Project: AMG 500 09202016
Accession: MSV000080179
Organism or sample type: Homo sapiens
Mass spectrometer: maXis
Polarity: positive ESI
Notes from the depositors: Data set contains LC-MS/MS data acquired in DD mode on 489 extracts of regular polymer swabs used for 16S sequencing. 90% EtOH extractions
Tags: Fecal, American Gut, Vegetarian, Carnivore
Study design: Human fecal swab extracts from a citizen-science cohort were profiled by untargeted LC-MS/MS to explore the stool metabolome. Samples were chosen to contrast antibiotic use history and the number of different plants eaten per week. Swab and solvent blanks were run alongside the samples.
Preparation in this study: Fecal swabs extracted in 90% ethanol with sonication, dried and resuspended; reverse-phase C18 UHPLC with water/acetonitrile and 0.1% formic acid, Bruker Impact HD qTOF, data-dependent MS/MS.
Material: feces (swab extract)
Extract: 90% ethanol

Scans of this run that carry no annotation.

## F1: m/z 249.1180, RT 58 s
102.946 66
107.046 64
110.074 64
114.971 50
126.926 44
139.053 170
145.016 144
145.091 64
146.073 64
161.068 170
163.025 64
164.030 90
165.018 76
168.080 66
182.009 62
183.068 62
191.972 78
196.974 74
197.911 44
201.046 68
204.001 44
207.056 126
209.043 70
222.023 54
227.069 94
227.102 70
233.074 60
249.116 999

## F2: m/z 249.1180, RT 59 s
84.962 74
88.079 66
118.999 21
128.891 45
132.083 87
132.958 34
139.054 60
145.015 34
157.111 60
162.001 59
163.033 104
174.074 34
177.079 45
183.023 47
183.081 60
189.045 166
191.069 91
194.981 55
198.072 40
201.934 57
207.053 62
212.984 53
225.067 91
227.105 187
249.119 999

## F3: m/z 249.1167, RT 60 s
87.099 24
105.047 69
119.003 48
134.974 55
136.042 64
145.015 32
161.063 64
162.983 35
163.030 35
174.075 98
174.111 44
176.990 56
177.044 87
181.047 39
192.907 27
207.056 55
208.947 37
244.995 48
245.032 35
249.118 999

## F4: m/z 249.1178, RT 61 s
120.089 21
139.050 85
148.057 12
150.128 30
155.976 15
161.063 50
164.029 36
167.076 41
176.983 32
181.039 48
183.930 31
190.085 25
191.002 27
195.045 34
196.092 42
203.877 21
218.092 32
223.023 29
224.958 37
225.069 40
233.070 23
243.086 21
246.035 31
249.120 999

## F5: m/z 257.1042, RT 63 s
132.958 105
133.088 232
147.041 272
148.055 283
152.984 113
155.048 139
157.120 119
160.044 232
161.063 184
163.026 158
178.997 289
181.041 99
181.062 289
182.058 198
183.079 224
183.098 139
184.080 139
203.075 105
204.068 229
205.012 390
205.094 419
207.054 113
221.037 110
222.014 150
235.087 127
239.144 102
251.082 113
257.104 999

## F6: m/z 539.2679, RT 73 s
133.084 23
165.004 40
250.919 28
251.062 21
256.193 26
257.151 21
290.984 27
294.844 25
295.927 22
296.942 23
304.931 31
322.953 28
343.051 28
370.936 28
373.817 24
390.952 24
407.188 38
418.439 23
471.121 23
477.055 43
481.261 332
482.269 48
497.235 26
498.497 27
501.285 26
503.896 28
519.149 27
539.263 999

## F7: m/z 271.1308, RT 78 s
83.084 42
89.964 30
110.990 30
133.974 22
139.054 40
140.999 29
142.007 27
144.958 33
155.080 24
156.023 18
163.028 27
170.067 43
176.969 26
196.086 31
201.050 19
207.057 139
216.057 52
246.898 21
247.018 28
248.870 30
249.117 80
249.842 21
251.064 25
253.079 31
258.024 36
260.093 25
269.194 41
271.130 999

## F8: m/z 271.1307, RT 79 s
84.958 123
91.057 83
118.044 49
129.997 52
137.010 133
145.064 105
147.906 99
163.028 188
174.074 99
181.040 114
183.075 92
189.209 43
190.004 46
191.970 92
195.033 130
203.878 89
207.054 361
208.055 92
209.053 55
211.022 43
219.093 139
230.087 102
241.082 46
247.025 99
250.120 102
252.100 55
258.921 80
271.130 999

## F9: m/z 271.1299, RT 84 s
105.018 50
118.997 101
126.043 31
148.053 48
149.023 30
153.020 41
155.000 39
163.028 39
166.978 31
170.094 83
174.071 37
174.902 29
181.039 129
193.064 24
200.010 36
207.003 47
213.079 27
219.006 42
224.128 28
225.061 87
229.053 42
233.064 83
247.026 39
251.086 87
262.892 24
265.031 29
266.045 30
271.132 999

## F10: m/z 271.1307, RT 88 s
84.960 68
86.094 36
88.074 29
100.990 35
107.047 35
119.004 44
139.052 44
143.000 31
161.007 27
161.060 37
163.032 102
189.043 39
203.875 33
205.008 43
207.051 176
208.077 30
209.053 34
215.066 35
217.016 41
218.095 28
227.098 38
231.050 65
246.961 35
248.896 64
249.120 49
251.085 59
265.032 41
271.131 999

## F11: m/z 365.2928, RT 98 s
85.027 35
90.977 33
124.073 34
133.086 39
156.137 416
157.143 75
169.156 34
177.090 42
183.090 50
183.118 39
183.150 999
184.149 175
189.076 50
207.097 36
215.001 37
216.086 53
225.038 41
237.088 48
243.897 41
254.153 46
263.008 36
286.819 37
319.161 41
321.144 35
336.156 40
348.877 61
349.191 49
363.257 34

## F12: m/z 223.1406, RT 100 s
97.029 181
125.128 133
126.091 165
135.113 96
137.971 271
138.133 170
141.955 457
146.090 133
150.958 149
157.139 197
159.968 967
163.042 128
171.072 112
179.028 128
182.950 138
182.982 122
185.006 133
194.073 207
195.076 223
201.141 298
203.103 244
204.865 90
207.122 154
211.131 999
217.078 154
220.114 181
220.132 351
221.135 170

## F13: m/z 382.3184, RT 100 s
88.989 55
89.058 41
98.058 40
156.140 301
160.989 55
163.086 33
183.148 999
184.153 100
192.057 47
192.992 35
201.167 42
202.126 57
214.086 37
231.144 48
238.081 50
248.868 40
251.082 33
269.085 35
271.133 45
273.850 49
289.110 55
293.130 40
293.195 102
312.970 34
331.209 42
331.673 35
335.084 42
341.103 34

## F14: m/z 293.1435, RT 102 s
125.037 77
132.956 56
139.051 99
139.995 86
159.035 69
161.063 77
181.036 133
183.085 71
189.047 64
189.934 105
208.057 45
218.936 45
220.143 99
224.040 52
227.033 95
227.101 105
228.956 67
248.115 69
249.122 54
251.080 45
257.117 80
258.074 58
268.944 64
274.908 86
293.146 999

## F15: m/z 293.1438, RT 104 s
102.961 80
111.078 44
118.016 85
143.072 47
145.017 56
161.063 64
162.063 33
163.027 131
163.978 47
175.088 64
189.047 76
191.089 45
204.098 62
207.055 98
233.066 33
247.030 51
251.083 51
254.020 64
254.150 69
269.065 51
271.135 56
277.092 149
291.157 51
291.232 38
293.146 999

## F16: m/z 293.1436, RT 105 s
84.959 89
97.102 65
119.952 51
130.087 104
131.974 89
137.011 89
145.019 75
150.093 82
155.976 128
163.028 63
164.991 58
172.876 84
181.041 137
192.035 79
192.073 65
197.987 63
207.054 79
213.991 53
225.064 144
238.031 77
248.132 79
254.078 82
263.168 67
274.889 63
277.106 212
283.227 116
291.185 60
293.144 999

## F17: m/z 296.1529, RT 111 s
80.053 130
91.055 166
98.003 98
116.071 181
125.015 123
154.049 87
179.000 145
190.024 54
191.037 90
194.144 105
195.068 134
210.044 101
211.025 119
215.022 76
223.142 83
225.064 87
239.084 90
246.120 58
253.886 105
254.913 159
259.015 112
259.965 174
263.904 90
266.114 116
270.066 76
293.856 58
294.148 452
296.154 999

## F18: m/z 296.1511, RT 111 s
102.065 124
107.071 76
118.038 32
124.079 103
133.087 256
141.045 158
141.107 111
159.041 76
163.147 108
163.994 76
177.977 37
179.986 103
206.139 76
208.110 95
209.946 84
212.863 76
219.104 74
219.208 66
229.057 37
229.945 71
233.048 74
250.936 105
256.932 71
263.192 108
281.060 53
294.143 269
296.151 999

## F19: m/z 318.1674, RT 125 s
87.041 163
98.942 38
129.050 138
133.084 229
134.090 88
135.077 50
139.143 69
159.115 69
211.130 63
221.029 81
227.990 125
232.092 125
233.047 94
247.860 41
248.908 125
256.248 81
270.989 100
277.202 81
284.878 103
284.920 88
299.190 91
315.919 88
316.163 188
316.277 78
318.166 999

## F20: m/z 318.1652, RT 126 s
115.056 143
116.948 177
124.082 153
125.031 124
133.087 177
157.092 167
165.090 163
167.080 100
176.104 172
204.065 148
205.866 96
205.986 115
207.086 244
214.842 120
225.904 86
246.102 148
263.892 81
267.042 134
273.166 100
274.979 120
275.887 100
277.076 120
298.033 167
301.152 124
302.850 167
312.896 129
316.168 191
318.164 999

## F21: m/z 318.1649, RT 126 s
89.059 175
133.086 92
146.005 110
154.998 92
177.114 92
190.087 131
197.192 39
208.959 89
210.061 83
216.865 74
258.017 65
266.907 101
281.150 104
295.128 39
295.281 42
313.878 62
318.166 999

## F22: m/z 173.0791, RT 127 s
84.960 128
107.949 111
108.915 120
122.023 165
125.989 178
127.893 50
131.930 227
131.998 210
144.981 140
149.942 310
149.962 103
150.010 400
150.061 149
151.022 132
162.007 120
168.023 103
173.075 999

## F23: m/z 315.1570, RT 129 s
84.080 128
107.947 98
139.005 98
163.033 105
167.036 81
181.037 219
188.106 81
195.098 111
207.049 203
211.085 111
211.202 78
222.136 81
225.064 95
230.906 132
233.072 199
237.103 165
246.902 88
251.085 108
254.887 125
255.875 91
257.193 105
264.907 91
268.097 125
285.002 81
310.189 95
313.123 142
313.192 125
315.155 999

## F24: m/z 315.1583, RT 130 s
89.060 110
100.990 102
117.096 77
133.074 56
144.075 66
148.056 70
163.031 74
166.084 58
167.082 51
181.036 169
189.044 56
192.005 59
207.054 187
222.844 56
225.064 58
225.893 53
227.961 58
233.068 56
246.922 69
255.238 59
257.237 51
263.920 61
267.938 53
277.088 133
300.362 70
303.104 56
313.177 83
315.159 999

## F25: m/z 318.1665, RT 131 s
80.052 41
89.058 85
103.070 61
126.130 21
128.066 30
133.085 60
156.981 39
164.111 76
177.108 39
185.037 65
189.963 29
193.068 40
201.123 37
205.073 32
224.028 37
243.109 28
244.861 30
272.180 47
277.019 27
277.094 35
285.872 24
311.905 30
316.656 57
318.165 999

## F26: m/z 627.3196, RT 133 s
88.048 13
89.061 14
91.053 18
103.033 11
201.119 14
211.151 15
223.131 16
243.122 15
251.894 14
320.221 15
337.986 11
341.254 15
345.137 13
420.129 15
451.211 13
465.260 18
479.468 16
489.471 12
518.612 15
543.425 14
569.321 232
570.321 23
593.088 14
607.314 12
618.506 15
621.329 15
625.306 16
627.321 999

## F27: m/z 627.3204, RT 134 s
103.035 11
130.063 12
144.046 7
154.061 7
175.096 7
208.129 6
216.126 7
263.057 8
282.080 10
286.988 6
328.096 6
372.180 8
422.739 10
468.885 6
490.050 6
507.999 6
523.080 6
525.293 7
554.222 8
569.314 138
570.267 11
570.305 16
570.336 11
571.319 7
572.312 11
583.104 7
624.370 7
627.321 999

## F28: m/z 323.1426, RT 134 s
89.055 144
117.025 144
132.965 172
145.965 144
146.030 151
147.040 566
156.048 190
160.045 524
160.989 190
161.051 148
164.067 190
178.999 193
182.059 802
192.006 162
202.998 169
203.086 165
204.070 999
205.014 517
205.094 148
222.015 338
223.029 172
231.029 179
235.090 239
249.042 229
262.133 165
274.064 186
293.066 176
301.132 215

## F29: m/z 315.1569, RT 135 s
89.060 66
118.999 21
125.038 24
132.077 15
133.085 48
137.010 16
144.078 45
145.017 38
161.068 19
163.028 44
174.071 28
177.118 24
181.040 30
182.033 17
189.043 61
196.093 28
207.052 105
207.122 16
218.100 41
221.133 24
225.067 27
233.069 95
240.114 16
251.082 84
283.177 16
284.064 19
293.136 16
315.159 999

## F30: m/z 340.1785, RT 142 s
87.046 9
89.059 67
90.063 12
102.066 12
124.079 8
133.085 36
134.091 6
166.088 7
177.112 20
221.137 12
264.062 6
293.149 8
338.171 56
338.674 8
340.178 999

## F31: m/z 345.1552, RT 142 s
89.060 999
115.961 128
116.966 193
133.089 421
145.015 139
147.039 676
160.048 396
160.988 134
176.979 200
177.112 223
178.998 241
182.057 568
204.068 411
205.009 200
206.078 144
222.018 151
223.025 128
226.100 177
235.088 534
248.034 175
257.108 172
293.048 131
293.067 149
307.087 131
315.164 151
337.086 277
343.214 185
345.153 170

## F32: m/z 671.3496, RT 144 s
89.062 14
103.041 13
170.059 13
177.105 20
215.062 21
221.136 16
222.117 20
296.094 14
303.113 21
326.069 17
351.120 13
369.214 16
395.057 13
399.117 13
413.207 14
421.798 14
455.002 14
472.982 13
502.136 18
513.900 14
549.776 13
550.082 17
611.330 16
613.344 83
614.340 50
669.288 20
669.343 28
671.347 999

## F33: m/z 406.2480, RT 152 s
80.054 250
86.100 35
89.059 698
102.068 365
124.078 166
131.072 69
133.086 999
136.071 40
144.076 44
155.101 74
164.103 50
166.092 91
168.106 77
175.097 49
177.111 355
197.065 37
199.095 44
199.124 55
210.120 44
221.134 42
277.176 36
283.173 52
353.196 34
381.202 48
403.221 39
403.716 120
404.204 48
404.714 35

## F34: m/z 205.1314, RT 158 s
91.055 91
124.088 119
124.990 71
148.119 41
150.965 98
153.026 132
156.039 159
160.070 88
163.147 47
178.113 332
181.064 108
194.001 139
205.129 999

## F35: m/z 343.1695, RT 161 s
83.053 37
85.087 28
98.044 28
117.053 25
135.110 26
172.079 22
173.114 25
183.163 27
199.108 69
200.186 28
204.997 25
217.067 23
232.183 28
238.109 24
268.144 31
269.055 34
271.111 35
272.127 26
297.147 30
300.117 22
321.004 25
331.071 24
332.156 29
334.080 25
339.072 29
341.148 191
341.189 124
343.168 999

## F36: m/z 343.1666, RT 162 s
81.069 22
101.062 25
126.090 20
131.044 24
150.059 24
159.063 27
161.057 27
163.075 21
180.090 22
188.152 22
213.020 21
217.070 36
219.119 30
227.067 21
230.061 33
231.084 26
235.056 21
262.051 20
266.907 23
279.154 23
285.118 20
287.147 22
303.123 22
325.111 23
341.101 22
341.150 111
341.199 36
343.167 999

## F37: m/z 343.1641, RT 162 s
93.073 49
119.082 68
123.090 42
124.063 40
144.100 43
147.057 70
147.078 36
149.111 40
169.078 34
173.098 33
180.040 35
182.095 57
199.131 36
205.042 34
205.159 36
217.077 33
271.133 38
274.227 33
275.058 37
279.057 33
285.089 38
285.194 33
289.163 36
295.078 41
325.155 42
341.157 108
341.229 39
343.165 999

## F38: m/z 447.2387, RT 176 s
105.032 7
128.071 29
136.062 9
137.065 7
141.070 7
143.087 9
145.064 6
156.083 6
166.093 6
176.115 8
177.112 8
183.116 8
221.101 7
251.172 8
327.158 115
328.160 14
331.176 17
361.134 13
410.303 10
411.159 8
411.312 7
428.315 59
429.225 12
429.322 36
430.329 162
431.331 19
445.224 27
447.242 999

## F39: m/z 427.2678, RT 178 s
88.042 30
89.060 28
99.082 43
109.102 30
111.050 35
121.075 49
143.106 450
144.108 41
145.104 28
152.120 26
172.089 34
174.098 27
177.108 30
179.070 55
195.115 39
269.191 35
282.100 51
291.323 39
294.141 26
313.184 44
314.147 32
319.091 28
327.168 28
344.129 28
367.202 28
384.103 26
425.239 73
427.268 999

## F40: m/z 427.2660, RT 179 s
133.083 13
135.120 19
143.106 28
145.070 14
166.076 9
177.117 9
181.035 9
201.218 10
209.126 10
235.153 15
238.152 9
264.966 10
267.127 12
271.172 12
272.096 11
295.205 18
310.952 15
367.168 13
383.160 11
405.768 11
409.266 13
425.131 11
425.177 12
425.213 22
425.254 19
425.304 22
425.733 14
427.265 999

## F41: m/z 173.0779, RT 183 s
88.010 61
113.111 63
119.924 56
127.075 65
131.929 47
148.951 68
148.974 63
149.937 79
150.018 201
151.941 79
167.975 101
173.078 999

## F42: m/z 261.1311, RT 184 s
83.085 128
88.073 112
95.082 112
102.052 93
118.084 105
128.065 153
133.063 112
174.068 121
200.086 96
227.924 35
243.079 89
248.122 70
253.154 118
259.096 41
261.129 999

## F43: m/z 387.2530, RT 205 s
93.070 46
97.064 202
109.065 124
121.101 45
123.082 43
125.095 36
131.085 47
133.100 72
143.086 41
147.117 69
149.097 47
157.101 66
161.097 52
177.129 65
187.111 35
199.150 45
209.133 52
227.142 52
227.177 41
323.236 587
324.242 126
333.221 117
351.232 324
352.239 52
369.242 999
370.246 261
371.252 36
385.230 87

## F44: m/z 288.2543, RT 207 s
88.077 125
97.064 47
131.082 38
134.962 43
144.093 38
171.140 34
173.101 47
198.218 44
205.175 43
227.123 33
241.111 34
242.250 105
260.096 51
275.132 73
286.312 40
288.256 999

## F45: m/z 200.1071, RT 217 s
106.061 105
109.052 275
128.953 223
131.973 80
141.068 114
143.066 130
153.958 74
154.099 152
155.078 155
159.948 139
175.972 80
176.974 170
182.957 80
200.110 999

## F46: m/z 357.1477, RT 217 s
79.051 55
95.087 53
97.061 80
100.989 66
107.048 69
130.075 80
135.048 75
135.112 66
147.083 62
177.122 100
187.152 66
213.160 60
273.187 64
284.198 71
302.261 53
309.255 102
310.816 73
314.189 82
315.198 122
325.188 58
332.203 106
333.192 109
337.261 47
339.235 47
355.138 53
355.178 55
355.257 66
357.148 999

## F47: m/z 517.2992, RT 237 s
101.059 18
104.107 73
105.069 30
124.998 19
141.071 45
149.132 19
150.090 18
161.130 23
184.073 126
206.153 19
340.274 19
360.239 19
363.168 35
380.228 30
434.319 24
442.491 20
452.323 42
459.292 79
460.301 25
470.326 31
474.188 27
498.314 31
499.315 28
500.185 25
515.180 19
515.263 908
515.360 30
517.298 999

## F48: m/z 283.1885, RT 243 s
81.071 108
86.994 120
111.094 96
133.064 96
134.096 66
154.938 132
172.954 135
177.106 78
181.121 87
186.986 87
195.137 168
216.010 69
216.974 66
217.044 111
221.071 96
256.836 111
259.887 66
280.181 72
283.190 999

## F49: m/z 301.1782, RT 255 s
81.068 106
82.074 59
83.083 72
99.042 100
132.073 59
135.117 28
176.968 80
181.097 77
189.060 111
192.974 39
201.126 80
202.095 57
209.193 59
212.985 59
227.113 59
237.155 59
297.097 113
299.047 46
301.177 999

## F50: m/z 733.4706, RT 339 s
80.055 7
87.044 12
133.085 13
184.075 8
185.133 9
238.075 6
275.116 6
277.100 9
283.263 35
284.266 15
298.174 8
319.131 7
363.163 12
451.224 10
452.235 9
477.234 9
495.234 9
555.351 7
645.404 15
657.457 8
675.461 72
676.472 15
677.485 9
712.456 9
730.134 7
730.529 10
731.491 24
733.471 999

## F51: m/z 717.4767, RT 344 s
171.139 20
172.141 16
199.169 18
200.171 10
201.174 5
283.265 14
309.277 17
545.336 9
714.538 15
717.476 999
